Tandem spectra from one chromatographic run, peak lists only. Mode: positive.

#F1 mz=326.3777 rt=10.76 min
m/z | relative abundance
---: | ---:
58.0655 | 91
93.0525 | 100
185.0446 | 28

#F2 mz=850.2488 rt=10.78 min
m/z | relative abundance
---: | ---:
171.1180 | 31
209.0780 | 17
243.2103 | 24
281.0507 | 52
282.0510 | 29
298.0827 | 28
341.0139 | 52
355.0690 | 100
356.0689 | 52
357.0682 | 91
371.0999 | 73
372.1061 | 77
373.0998 | 96
374.0947 | 18
429.0855 | 42
430.0846 | 23
446.1203 | 42
447.1198 | 36
503.1032 | 62
503.1309 | 19
609.5394 | 18
677.4371 | 28

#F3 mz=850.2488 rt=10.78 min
m/z | relative abundance
---: | ---:
73.0463 | 32
100.0878 | 41
122.1031 | 25
147.0668 | 29
222.0777 | 21
223.0627 | 61
224.0700 | 40
225.0596 | 26
267.0197 | 11
281.0495 | 56
339.0384 | 11
341.0170 | 100
342.0129 | 49
355.0698 | 75
356.0705 | 43
357.0659 | 13
371.0976 | 22
373.1146 | 11
415.0276 | 14
418.0276 | 17
430.0840 | 32
715.2792 | 16

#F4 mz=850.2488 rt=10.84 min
m/z | relative abundance
---: | ---:
73.0455 | 25
192.9781 | 19
266.9915 | 21
281.0521 | 83
282.0462 | 67
297.0816 | 5
341.0104 | 44
341.3031 | 7
342.0150 | 41
355.0685 | 100
356.0650 | 40
357.0685 | 43
371.1027 | 15
371.2979 | 10
399.2112 | 50
415.0359 | 4
429.0912 | 39
467.2033 | 28
593.3389 | 5
651.4246 | 9
719.7597 | 1
834.6003 | 29

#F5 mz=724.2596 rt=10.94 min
m/z | relative abundance
---: | ---:
81.0303 | 14
135.0618 | 26
136.0633 | 21
186.1054 | 16
221.0802 | 14
271.0965 | 20
272.0968 | 19
283.0978 | 27
284.0959 | 28
285.1118 | 14
329.0153 | 17
345.1157 | 100
347.1072 | 35
405.0850 | 21
406.0797 | 14
407.1263 | 20
408.1325 | 14
417.0846 | 45
445.2591 | 15
479.1019 | 16
480.1082 | 23
685.4340 | 21

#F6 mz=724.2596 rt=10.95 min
m/z | relative abundance
---: | ---:
135.0627 | 52
136.0630 | 22
197.0772 | 100
209.0784 | 53
267.0011 | 5
267.0692 | 10
271.0953 | 25
272.0968 | 9
283.0983 | 25
327.0347 | 14
329.0167 | 12
329.0842 | 18
330.0134 | 7
331.0128 | 2
345.1169 | 44
345.1648 | 1
417.0835 | 9
419.0796 | 2
481.0961 | 12
686.4381 | 18

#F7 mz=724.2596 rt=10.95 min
m/z | relative abundance
---: | ---:
67.0542 | 17
73.0472 | 35
91.0544 | 4
135.0615 | 100
136.0668 | 8
143.0354 | 17
163.0019 | 9
189.0711 | 5
193.0511 | 26
194.0522 | 16
195.0434 | 8
197.0779 | 39
198.0774 | 4
209.0820 | 16
211.0683 | 5
251.0368 | 5
266.9976 | 14
267.0663 | 10
268.0706 | 6
329.0308 | 6
343.0634 | 5
389.0500 | 8

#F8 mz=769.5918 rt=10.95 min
m/z | relative abundance
---: | ---:
57.0319 | 28
70.0724 | 58
85.1002 | 66
92.0551 | 100
109.0993 | 46
123.1163 | 87
156.1075 | 73
227.0957 | 40
291.1229 | 34
389.4462 | 23
754.7110 | 6

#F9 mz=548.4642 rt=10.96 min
m/z | relative abundance
---: | ---:
58.0651 | 30
71.0837 | 7
127.1463 | 25
190.0089 | 44
256.1889 | 1
266.9396 | 20
270.2427 | 100
271.2491 | 11
374.3037 | 11
450.3767 | 29
464.2929 | 26
548.4714 | 61

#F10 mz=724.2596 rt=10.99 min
m/z | relative abundance
---: | ---:
59.0489 | 62
136.0631 | 40
211.0776 | 14
267.0662 | 43
271.0953 | 47
284.0952 | 12
285.0952 | 46
335.1159 | 12
345.1138 | 100
346.1143 | 58
346.3281 | 20
347.1143 | 46
351.1559 | 17
356.0643 | 44
406.0784 | 35
408.1331 | 35
417.0902 | 13
481.0903 | 48
534.9640 | 29
593.5085 | 14
658.4770 | 21
685.4156 | 18

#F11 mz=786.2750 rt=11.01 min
m/z | relative abundance
---: | ---:
135.0734 | 62
197.0811 | 47
260.1009 | 39
263.1436 | 25
271.0949 | 52
333.1077 | 45
334.1111 | 100
407.1296 | 14
418.0915 | 30
471.1538 | 29
480.1049 | 17
493.3943 | 43
542.1210 | 28
628.4642 | 15
643.3344 | 17
701.5699 | 28
743.5505 | 9

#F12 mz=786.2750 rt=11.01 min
m/z | relative abundance
---: | ---:
95.0859 | 13
135.0619 | 100
136.0650 | 51
137.0574 | 48
147.0605 | 67
155.1091 | 34
220.0622 | 63
259.0960 | 35
271.0946 | 35
272.0983 | 41
312.9938 | 11
313.0559 | 13
327.0307 | 23
329.0872 | 31
407.1436 | 10
408.1258 | 14
409.2991 | 4
506.3429 | 16
587.3361 | 10
592.5740 | 23
620.3805 | 4
769.6026 | 4

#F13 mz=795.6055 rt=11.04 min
m/z | relative abundance
---: | ---:
387.2667 | 12
510.3834 | 14
525.3862 | 16
541.0336 | 21
720.4715 | 13
766.6685 | 19
795.6053 | 100

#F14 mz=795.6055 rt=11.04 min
m/z | relative abundance
---: | ---:
83.0864 | 46
111.1188 | 13
269.2281 | 8
457.2965 | 15
489.9851 | 9
514.3575 | 35
515.3741 | 10
533.3412 | 12
548.0308 | 7
623.4883 | 38
783.2220 | 28
795.6064 | 100

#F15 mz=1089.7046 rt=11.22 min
m/z | relative abundance
---: | ---:
311.1518 | 7
531.3608 | 14
827.5657 | 3
888.0627 | 4
1089.7058 | 100

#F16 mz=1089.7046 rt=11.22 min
m/z | relative abundance
---: | ---:
81.0684 | 16
113.0936 | 25
357.2430 | 18
365.2635 | 33
375.2455 | 8
482.2545 | 7
519.2957 | 7
657.8350 | 4
703.4749 | 14
706.5631 | 16
833.4542 | 3
931.5797 | 8
933.4039 | 15
1009.6197 | 22
1024.7039 | 5
1043.6951 | 11
1044.6897 | 5
1089.7073 | 100

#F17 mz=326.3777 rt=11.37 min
m/z | relative abundance
---: | ---:
89.0596 | 42
326.3758 | 100

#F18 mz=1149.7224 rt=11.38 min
m/z | relative abundance
---: | ---:
299.0807 | 3
365.2713 | 11
395.2349 | 5
441.2924 | 21
579.1036 | 8
795.2779 | 7
859.1511 | 3
1065.8735 | 7
1099.2161 | 10
1149.7277 | 100

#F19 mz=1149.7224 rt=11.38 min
m/z | relative abundance
---: | ---:
304.2101 | 32
355.0684 | 26
357.0740 | 18
371.0970 | 12
400.9915 | 33
565.0573 | 13
581.1961 | 8
689.4822 | 28
856.6880 | 38
943.6975 | 16
965.7109 | 34
969.7531 | 7
1059.7090 | 13
1061.7297 | 14
1149.7170 | 100

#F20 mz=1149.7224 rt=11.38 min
m/z | relative abundance
---: | ---:
355.0613 | 17
451.3929 | 8
464.2087 | 20
483.2170 | 30
554.3375 | 39
586.2386 | 31
597.4859 | 28
599.4988 | 38
711.5357 | 5
803.4835 | 14
894.4835 | 17
963.8126 | 5
969.7208 | 19
971.7403 | 27
1060.7383 | 94
1061.1976 | 3
1149.7236 | 100

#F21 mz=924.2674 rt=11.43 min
m/z | relative abundance
---: | ---:
73.0465 | 100
147.0655 | 32
181.0451 | 7
182.9632 | 10
207.0631 | 6
208.0329 | 14
213.1689 | 6
223.0623 | 10
250.9712 | 12
266.9970 | 77
267.9966 | 10
281.0518 | 11
282.0509 | 11
283.0445 | 10
323.1075 | 3
326.9687 | 7
341.0160 | 28
344.0109 | 7
355.0703 | 17
356.0716 | 9
400.9832 | 11
415.0364 | 11

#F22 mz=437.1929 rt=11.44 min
m/z | relative abundance
---: | ---:
89.0600 | 67
133.0863 | 9
177.1146 | 5
239.1462 | 89
437.1898 | 100

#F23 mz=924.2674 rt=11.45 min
m/z | relative abundance
---: | ---:
73.0466 | 6
221.0847 | 8
223.0654 | 8
281.0502 | 11
281.0690 | 6
295.1024 | 10
298.0796 | 7
341.0158 | 6
355.0699 | 52
356.0670 | 15
357.0684 | 11
371.1003 | 100
372.1027 | 31
373.0987 | 9
429.0889 | 30
430.0877 | 15
431.0858 | 13
445.1197 | 46
446.1179 | 21
447.1154 | 8
503.1053 | 9
521.1341 | 7

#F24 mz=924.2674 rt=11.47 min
m/z | relative abundance
---: | ---:
73.0464 | 39
147.0644 | 8
149.0619 | 6
207.0292 | 5
221.0833 | 9
223.0629 | 25
266.9999 | 17
267.9976 | 9
281.0504 | 32
341.0174 | 50
342.0180 | 30
343.0123 | 9
355.0693 | 100
356.0719 | 32
357.0683 | 17
371.1005 | 10
372.0988 | 7
415.0379 | 7
429.0891 | 26
430.0863 | 9
431.0847 | 8
445.1180 | 6

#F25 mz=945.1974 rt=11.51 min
m/z | relative abundance
---: | ---:
332.2534 | 78
350.2315 | 37
616.5249 | 43
667.4399 | 40
682.8279 | 73
703.4986 | 43
795.4200 | 3
861.5157 | 2
945.1871 | 100

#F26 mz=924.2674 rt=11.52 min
m/z | relative abundance
---: | ---:
223.0648 | 17
225.0627 | 9
281.0486 | 14
282.0395 | 6
296.1039 | 6
297.0819 | 6
355.0698 | 45
356.0689 | 29
370.1203 | 6
371.1023 | 100
372.1000 | 48
391.1031 | 7
429.0892 | 20
430.0876 | 41
431.0812 | 22
445.1189 | 45
446.1173 | 30
447.1166 | 23
504.1043 | 7
519.1364 | 11
774.8633 | 6
890.2267 | 9

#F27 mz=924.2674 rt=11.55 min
m/z | relative abundance
---: | ---:
95.0871 | 19
207.0340 | 16
221.0838 | 18
281.0482 | 32
295.1035 | 50
355.0723 | 16
356.0703 | 49
357.0677 | 20
371.0977 | 83
372.1044 | 12
373.0993 | 22
374.0988 | 26
429.0872 | 100
445.1190 | 30
446.1230 | 55
447.1111 | 25
505.1126 | 32
519.1428 | 28
520.1346 | 17
652.1435 | 12
891.2366 | 13
924.2651 | 11

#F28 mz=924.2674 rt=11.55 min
m/z | relative abundance
---: | ---:
58.0246 | 13
59.0480 | 21
73.0465 | 100
147.0678 | 5
149.0433 | 20
207.0379 | 8
208.0351 | 20
249.9812 | 12
250.9640 | 5
251.2408 | 10
266.9982 | 16
281.0477 | 32
282.0511 | 20
326.9648 | 12
328.9603 | 7
341.0144 | 56
355.0685 | 13
356.0693 | 14
357.0570 | 5
375.1948 | 14
413.2112 | 7
774.6004 | 6

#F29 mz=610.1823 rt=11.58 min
m/z | relative abundance
---: | ---:
73.0464 | 21
87.0429 | 5
185.1333 | 3
221.0831 | 25
222.0862 | 3
223.0864 | 6
240.2321 | 2
267.9974 | 5
281.0500 | 32
282.0528 | 8
297.1041 | 4
355.0690 | 100
355.3557 | 3
356.0720 | 25
357.0677 | 22
358.0642 | 17
401.9796 | 5
415.0358 | 9
418.0347 | 3
439.3107 | 3
492.0577 | 3
610.1833 | 4

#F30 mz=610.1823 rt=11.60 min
m/z | relative abundance
---: | ---:
73.0473 | 11
117.0915 | 3
131.0707 | 3
147.0633 | 3
148.0631 | 3
221.0837 | 26
266.9967 | 4
281.0510 | 19
282.0519 | 5
283.0471 | 5
355.0690 | 100
356.0717 | 35
357.0672 | 20
358.0665 | 5
371.0970 | 4
400.9843 | 7
415.0374 | 7
416.0343 | 4
417.0320 | 4
489.0505 | 3
490.0488 | 3
610.1783 | 10

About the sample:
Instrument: 6545 Q-TOF LC/MS
Sample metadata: run type: blank; method: Agilent 6545 Q-TOF LC/MS
Study: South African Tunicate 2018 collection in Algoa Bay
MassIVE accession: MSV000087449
